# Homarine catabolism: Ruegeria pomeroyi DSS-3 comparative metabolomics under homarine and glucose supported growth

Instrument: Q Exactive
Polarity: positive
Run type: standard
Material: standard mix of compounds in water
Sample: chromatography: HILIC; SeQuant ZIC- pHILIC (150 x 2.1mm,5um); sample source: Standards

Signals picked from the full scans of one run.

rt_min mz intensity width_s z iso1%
7.60 136.9943 1.2e5 12 - -
7.60 226.7835 9.4e4 37 - -
7.60 69.0706 9.1e4 10 - -
7.60 123.9485 6.7e4 24 - -
7.62 160.9941 1.7e5 11 - -
7.62 152.0475 7.5e4 17 - -
7.62 94.0656 7.5e4 11 - -
7.63 178.3839 1.5e5 16 - -
7.63 118.1229 9.8e4 44 - -
7.63 178.7810 8.4e4 6 - -
7.63 90.9165 8.0e4 8 - -
7.65 64.0165 1.4e5 62 - -
7.65 105.0451 9.4e4 11 - -
7.65 123.9033 7.2e4 15 - -
7.65 88.1126 5.4e4 5 - -
7.66 100.9371 1.9e5 17 - -
7.66 148.9578 1.4e5 13 - -
7.66 62.9825 1.1e5 29 - -
7.66 141.9633 9.6e4 8 - -
7.66 108.0812 8.7e4 28 - -
7.66 226.7875 6.6e4 13 - -
7.68 106.0866 2.0e5 93 - -
7.68 61.0849 1.2e5 9 - -
7.70 128.9537 1.9e5 14 - -
7.71 60.0582 2.2e5 60 - -
7.71 75.1005 9.3e4 23 - -
7.71 97.9918 8.7e4 4 - -
7.74 145.0495 1.8e5 13 - -
7.74 241.1545 1.0e5 12 - -
7.74 235.0807 5.9e4 7 - -
7.74 126.0551 5.2e4 13 - -
7.76 244.1052 1.8e5 12 - -
7.76 203.3672 1.2e5 12 - -
7.76 204.8830 1.1e5 11 - -
7.76 492.3235 6.8e4 13 - -
7.78 330.1407 9.9e4 16 - -
7.78 313.0518 9.5e4 18 - -
7.78 240.1425 8.2e4 23 - -
7.79 125.0822 5.9e4 10 - -
7.79 143.1542 5.0e4 8 - -
